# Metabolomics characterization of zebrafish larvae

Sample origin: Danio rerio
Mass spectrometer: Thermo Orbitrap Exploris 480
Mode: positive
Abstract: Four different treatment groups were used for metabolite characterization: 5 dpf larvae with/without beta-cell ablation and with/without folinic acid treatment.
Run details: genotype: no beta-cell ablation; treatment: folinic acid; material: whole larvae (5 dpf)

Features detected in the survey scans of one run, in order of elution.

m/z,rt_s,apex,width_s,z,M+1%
168.072,376,1.6e5,4,-,-
205.071,376,1.5e5,15,-,-
261.154,376,1.4e5,4,-,-
275.143,376,1.3e5,5,-,-
345.138,376,1.1e5,3,-,-
182.081,376,1.0e5,20,-,-
364.142,376,9.9e4,13,-,-
162.046,376,9.2e4,4,-,-
431.105,376,8.5e4,4,-,-
201.087,376,7.8e4,3,-,-
350.259,376,7.6e4,4,-,-
361.283,376,7.5e4,3,-,-
346.311,376,6.7e4,6,-,-
162.058,376,6.4e4,3,-,-
241.080,376,6.4e4,5,-,-
281.150,377,5.9e5,4,-,-
351.337,377,3.3e5,4,1,23
246.029,377,3.2e5,5,-,-
226.097,377,2.6e5,4,-,-
288.192,377,2.5e5,5,-,-
476.251,377,2.4e5,4,1,31
362.287,377,2.1e5,5,-,-
332.218,377,2.0e5,5,-,-
252.123,377,1.6e5,10,-,-
236.139,377,1.4e5,4,-,-
286.311,377,1.1e5,5,-,-
373.245,377,1.1e5,4,-,-
275.160,377,1.0e5,4,-,-
455.240,377,9.1e4,3,-,-
267.153,377,8.7e4,5,-,-
188.092,377,8.0e4,13,-,-
353.353,377,5.7e5,4,1,25
387.260,377,5.3e5,4,1,16
430.389,377,2.5e5,5,1,27
263.139,377,2.5e5,4,1,15
183.186,377,2.5e5,3,-,-
346.055,377,2.3e5,15,-,-
397.129,377,2.2e5,5,-,-
285.102,377,1.9e5,5,-,-
318.202,377,1.8e5,4,-,-
459.282,377,1.5e5,5,-,-
306.049,377,1.4e5,14,-,-
274.274,377,1.2e5,5,-,-
272.186,377,1.0e5,4,-,-
439.292,377,1.0e5,5,-,-
221.096,377,9.6e4,5,-,-
229.182,378,3.1e5,4,-,-
294.145,378,2.8e5,4,1,21
157.170,378,1.3e5,3,-,-
304.187,378,7.9e4,9,-,-
94.045,378,6.6e4,14,-,-
82.053,379,5.4e5,12,-,-
260.222,379,7.8e4,23,-,-
361.139,379,7.3e4,5,-,-
213.116,379,4.2e5,3,1,18
328.223,379,2.3e5,7,-,-
292.129,379,1.4e5,5,-,-
274.101,380,3.4e5,3,-,-
355.368,380,2.4e5,4,1,25
314.207,380,2.1e5,6,1,19
296.158,380,1.3e5,3,-,-
251.106,380,1.0e5,4,-,-
199.144,380,9.2e4,4,-,-
347.268,380,8.2e4,10,-,-
290.171,380,8.1e4,17,-,-
412.209,380,6.8e4,7,-,-
112.051,381,4.8e5,15,-,-
363.166,381,4.5e5,5,1,21
389.149,381,2.7e5,6,1,20
188.128,381,2.2e5,16,-,-
315.127,381,1.5e5,3,-,-
361.152,381,8.6e4,5,-,-
323.181,381,8.4e4,5,-,-
231.116,381,7.0e4,3,-,-
249.108,381,6.7e4,6,-,-
230.059,381,6.4e4,6,-,-
253.118,381,5.4e5,10,-,-
174.185,381,2.8e5,3,-,-
546.488,381,2.2e5,9,1,39
403.198,381,2.0e5,5,1,25
280.129,381,1.5e5,5,-,-
245.177,381,1.0e5,10,-,-
270.120,382,3.7e5,7,-,-
276.070,382,3.3e5,7,-,-
305.113,382,1.2e5,5,-,-
247.094,383,5.8e5,16,1,14
165.051,383,4.1e5,27,1,14
245.092,383,2.9e5,4,1,13
186.039,383,1.4e5,13,-,-
285.156,383,1.2e5,8,-,-
283.129,383,1.0e5,4,-,-
429.100,383,8.7e4,10,-,-
159.092,383,7.6e4,4,-,-
305.202,383,6.6e4,4,-,-
243.047,383,6.6e4,8,-,-
258.124,383,5.6e5,3,1,12
229.111,383,4.2e5,3,-,-
202.021,383,1.7e5,10,-,-
429.271,383,1.6e5,9,1,25
345.192,383,1.4e5,3,-,-
307.096,383,9.2e4,6,-,-
227.070,383,9.0e4,7,-,-
434.160,384,6.8e4,12,-,-
337.143,385,1.7e5,47,1,20
299.104,385,1.6e5,5,-,-
156.152,385,2.1e5,3,-,-
237.124,385,2.1e5,5,-,-
162.046,385,1.4e5,6,-,-
288.142,385,9.3e4,6,-,-
359.229,385,9.1e4,8,-,-
167.011,385,8.8e4,9,-,-
410.129,385,8.5e4,18,-,-
306.152,385,7.9e4,6,-,-
321.087,385,7.5e4,6,-,-
282.100,385,7.0e4,3,-,-
328.134,386,1.3e5,6,-,-
259.086,387,5.5e5,7,1,10
252.109,387,2.7e5,24,-,-
214.163,387,2.4e5,5,-,-
302.196,387,1.5e5,7,-,-
404.145,387,1.1e5,5,-,-
274.238,387,1.0e5,16,-,-
90.091,387,9.6e4,35,-,-
304.082,387,9.3e4,4,-,-
205.082,387,7.4e4,6,-,-
181.028,387,5.5e5,22,-,-
140.002,387,3.8e5,21,-,-
136.062,387,3.7e5,31,-,-
307.044,387,3.2e5,6,-,-
227.064,387,2.0e5,5,-,-
312.061,387,1.9e5,7,-,-
274.055,387,1.7e5,6,-,-
234.062,387,1.5e5,6,-,-
209.104,387,1.3e5,9,-,-
186.058,387,1.2e5,26,-,-
146.064,387,9.4e4,35,-,-
153.139,387,7.8e4,4,-,-
142.035,387,7.2e4,18,-,-
130.050,387,6.7e4,8,-,-
264.090,387,6.6e4,6,-,-
189.087,388,6.2e5,7,1,8
198.105,388,3.2e5,7,-,-
305.092,388,1.7e5,7,-,-
159.146,388,1.1e5,3,-,-
129.066,388,1.1e5,24,-,-
172.060,388,8.3e4,6,-,-
316.049,388,6.6e4,6,-,-
199.999,388,6.5e4,23,-,-
206.067,389,9.6e4,7,-,-
227.043,389,8.6e4,8,-,-
244.108,390,5.4e5,4,1,12
220.087,390,4.0e5,7,-,-
82.053,390,3.8e5,10,-,-
300.075,390,2.7e5,7,-,-
158.012,390,1.2e5,20,-,-
200.997,390,8.3e4,25,-,-
264.123,390,7.6e4,10,-,-
348.104,390,6.8e5,5,1,13
302.150,390,5.3e5,16,1,18
278.093,390,3.9e5,7,-,-
300.116,390,2.9e5,5,-,-
359.125,390,1.7e5,25,-,-
187.108,390,1.5e5,4,-,-
246.145,390,1.4e5,10,-,-
145.047,390,1.1e5,8,-,-
268.089,390,9.9e4,5,-,-
298.114,390,7.7e4,7,-,-
286.101,390,7.6e4,10,-,-
273.102,390,7.5e4,9,-,-
367.143,390,7.2e4,5,-,-
303.131,390,6.5e4,6,-,-
442.120,391,2.0e5,5,1,18
447.136,391,1.2e5,5,-,-
149.628,391,1.1e5,4,-,-
425.154,391,1.1e5,5,-,-
152.047,391,9.8e4,6,-,-
314.161,392,3.4e5,4,1,16
420.138,392,1.8e5,5,1,21
244.129,392,1.4e5,9,-,-
102.128,392,1.2e5,5,-,-
303.228,392,8.4e4,9,-,-
192.159,392,7.7e4,5,-,-
300.181,392,6.7e4,10,-,-
196.004,392,6.5e4,14,-,-
287.111,392,6.9e4,6,-,-
379.147,392,6.6e4,7,-,-
175.036,393,8.9e4,7,-,-
196.021,393,8.2e4,6,-,-
192.011,393,7.4e4,8,-,-
184.046,393,7.3e4,6,-,-
168.052,394,5.7e5,7,-,-
197.114,394,1.5e5,7,-,-
177.123,394,1.3e5,5,-,-
210.110,394,1.2e5,7,-,-
760.223,394,1.2e5,5,-,-
637.189,394,7.4e4,5,-,-
153.054,394,5.5e5,7,1,5
162.059,394,5.4e5,6,-,-
186.112,394,2.1e5,8,-,-
219.134,394,1.9e5,10,-,-
273.121,394,1.9e5,7,-,-
163.109,394,1.4e5,8,-,-
210.062,394,1.2e5,8,-,-
153.041,394,9.7e4,7,-,-
761.456,394,9.3e4,7,1,39
268.129,394,6.4e4,12,-,-
387.112,395,4.1e5,7,1,17
526.153,395,1.3e5,6,-,-
655.182,395,1.3e5,3,1,33
279.180,395,1.1e5,10,-,-
506.205,395,7.8e4,5,-,-
262.130,395,7.4e4,10,-,-
184.041,395,7.3e4,7,-,-
357.177,396,2.1e5,5,-,-
265.075,396,1.8e5,8,-,-
235.108,396,1.4e5,7,-,-
283.129,396,9.8e4,7,-,-
192.138,396,7.2e4,5,-,-
170.129,396,7.0e4,21,-,-
244.154,396,3.2e5,6,1,13
124.087,397,4.4e5,3,-,-
218.081,397,9.6e4,6,-,-
258.108,397,6.6e4,8,-,-
356.147,398,6.0e5,5,1,19
114.066,398,5.1e5,5,-,-
411.125,398,3.7e5,4,1,14
526.176,398,3.0e5,4,1,39
345.102,398,2.6e5,6,1,22
154.138,398,2.6e5,9,-,-
213.187,398,2.1e5,5,-,-
199.001,398,1.9e5,33,-,-
289.176,398,1.6e5,6,-,-
101.071,398,1.4e5,3,-,-
306.049,398,1.4e5,8,-,-
343.086,398,8.7e4,7,-,-
178.123,398,6.4e4,20,-,-
402.130,398,6.7e5,5,1,17
89.107,398,1.4e5,25,-,-
158.084,399,4.1e5,6,-,-
146.060,399,3.8e5,7,-,-
202.034,399,3.7e5,10,-,-
156.040,399,2.9e5,5,-,-
296.149,399,2.3e5,5,1,19
170.060,399,2.2e5,6,-,-
194.118,399,1.9e5,27,-,-
314.208,399,1.9e5,10,1,21
330.060,399,8.5e4,31,-,-
249.061,399,8.2e4,6,-,-
346.155,399,6.5e4,5,-,-
157.076,400,6.3e5,7,1,10
218.128,400,1.6e5,5,-,-
175.086,400,1.5e5,7,-,-
237.087,400,1.0e5,6,-,-
201.066,400,8.9e4,5,-,-
173.071,400,8.6e4,7,-,-
143.073,400,6.6e4,7,-,-
194.092,400,6.5e4,7,-,-
497.162,400,4.7e5,7,1,29
221.092,400,4.0e5,6,1,15
219.076,400,3.4e5,7,-,-
160.037,400,2.3e5,5,-,-
346.055,400,2.0e5,7,-,-
72.081,400,1.9e5,23,-,-
206.094,400,1.9e5,6,-,-
409.187,400,1.2e5,5,-,-
160.076,400,1.1e5,7,-,-
282.057,400,9.1e4,9,-,-
227.079,400,8.6e4,5,-,-
191.082,400,6.8e4,6,-,-
132.081,400,6.7e4,5,-,-
220.083,401,4.3e5,7,1,9
166.076,401,4.0e5,3,-,-
307.144,401,2.8e5,5,1,30
239.090,401,2.5e5,9,-,-
475.180,401,1.9e5,5,1,23
166.074,401,1.6e5,3,-,-
144.081,401,1.3e5,7,-,-
122.081,401,1.0e5,31,-,-
278.047,401,9.8e4,7,-,-
174.112,401,8.1e4,23,-,-
161.129,401,7.9e4,15,-,-
189.068,401,7.9e4,5,-,-
200.105,401,7.5e4,5,-,-
195.088,401,7.4e4,5,-,-
123.055,401,7.3e4,37,-,-
261.072,401,7.1e4,9,-,-
243.053,401,6.9e4,6,-,-
202.073,401,6.8e4,10,-,-
166.094,402,3.6e5,7,-,-
130.065,402,1.3e5,7,-,-
87.092,402,8.3e4,6,-,-
194.067,402,8.1e4,8,-,-
388.135,402,6.8e4,6,-,-
339.373,402,6.7e4,17,-,-
124.087,402,3.9e5,3,-,-
274.176,402,6.8e4,5,-,-
82.053,403,3.5e5,10,-,-
167.083,403,1.8e5,7,-,-
403.172,403,1.2e5,5,-,-
262.119,403,8.9e4,6,-,-
114.066,404,5.7e5,10,1,6
176.113,404,4.1e5,7,-,-
149.060,404,3.9e5,7,1,10
131.049,404,1.8e5,7,-,-
239.113,404,1.8e5,5,-,-
103.054,404,1.6e5,7,-,-
190.086,404,1.3e5,7,-,-
379.149,404,1.1e5,5,-,-
181.060,404,8.6e4,5,-,-
441.135,404,8.1e4,3,-,-
107.049,404,7.6e4,7,-,-
392.079,404,7.6e4,5,-,-
112.051,405,4.3e5,7,-,-
252.073,405,3.5e5,7,-,-
519.220,405,2.7e5,5,1,30
224.092,405,2.4e5,7,-,-
175.119,405,2.1e5,15,-,-
196.047,405,1.9e5,5,-,-
301.097,405,1.7e5,3,-,-
198.062,405,1.4e5,10,-,-
430.162,405,1.2e5,12,1,26
541.202,405,1.1e5,5,-,-
274.055,405,1.1e5,5,-,-
260.039,405,1.1e5,3,-,-
89.620,405,1.1e5,4,-,-
408.180,405,9.4e4,22,-,-
716.206,405,9.1e4,7,-,-
503.161,405,7.2e4,3,-,-
369.112,405,7.1e4,4,-,-
209.092,405,6.6e4,5,-,-
136.087,405,4.6e5,5,-,-
204.044,405,3.6e5,7,-,-
278.096,405,2.4e5,5,-,-
119.055,405,1.7e5,6,-,-
255.111,405,1.6e5,5,-,-
499.200,405,1.4e5,5,-,-
282.049,405,1.0e5,5,-,-
266.075,406,4.5e5,5,1,13
259.086,406,1.9e5,8,-,-
132.094,406,1.8e5,5,-,-
487.179,406,1.5e5,5,-,-
210.050,406,1.4e5,5,-,-
294.070,406,7.1e4,5,-,-
297.102,407,6.1e5,6,1,15
276.181,407,1.5e5,6,-,-
176.140,407,8.4e4,4,-,-
296.124,407,7.1e4,6,-,-
273.048,408,1.5e5,5,-,-
179.093,408,1.3e5,4,-,-
342.170,408,7.2e4,5,-,-
202.108,408,7.0e4,11,-,-
85.076,409,4.2e5,3,-,-
257.075,409,3.0e5,5,1,11
100.063,409,2.5e5,8,-,-
163.098,409,1.7e5,3,-,-
87.092,409,1.5e5,5,-,-
99.055,409,1.5e5,3,-,-
101.071,409,1.4e5,3,-,-
103.087,409,1.2e5,5,-,-
139.119,409,5.2e5,14,-,-
256.104,409,4.2e5,5,-,-
126.066,409,2.4e5,5,-,-
330.202,409,2.4e5,10,-,-
211.069,409,1.4e5,5,-,-
272.099,409,1.4e5,8,-,-
366.187,409,1.2e5,4,-,-
405.122,409,8.7e4,6,-,-
359.229,409,7.7e4,5,-,-
212.197,409,7.3e4,15,-,-
220.087,409,7.1e4,3,-,-
369.123,410,3.1e5,5,1,16
284.233,410,2.8e5,11,1,20
82.053,410,2.6e5,3,-,-
189.087,410,2.2e5,3,-,-
450.105,410,1.5e5,5,-,-
116.071,410,1.4e5,43,-,-
142.620,410,1.2e5,6,-,-
198.105,410,1.2e5,3,-,-
290.135,410,1.1e5,7,-,-
288.117,410,9.6e4,3,-,-
233.150,410,8.0e4,10,-,-
379.104,410,6.8e4,3,-,-
133.061,412,6.8e5,5,1,4
428.124,412,6.4e5,4,1,20
280.090,412,2.3e5,6,-,-
219.134,412,1.6e5,8,-,-
241.082,412,1.5e5,6,-,-
347.117,412,1.4e5,7,1,23
282.134,412,1.3e5,4,-,-
317.230,412,1.2e5,16,-,-
242.075,412,1.1e5,9,-,-
286.086,412,6.4e4,4,-,-
149.080,413,3.7e5,6,-,-
389.203,413,2.9e5,5,1,17
413.142,413,1.1e5,6,-,-
186.112,413,8.3e4,6,-,-
260.161,413,7.9e4,5,-,-
147.114,413,7.0e4,7,-,-
169.036,413,6.8e4,5,-,-
189.123,413,3.2e5,7,1,10
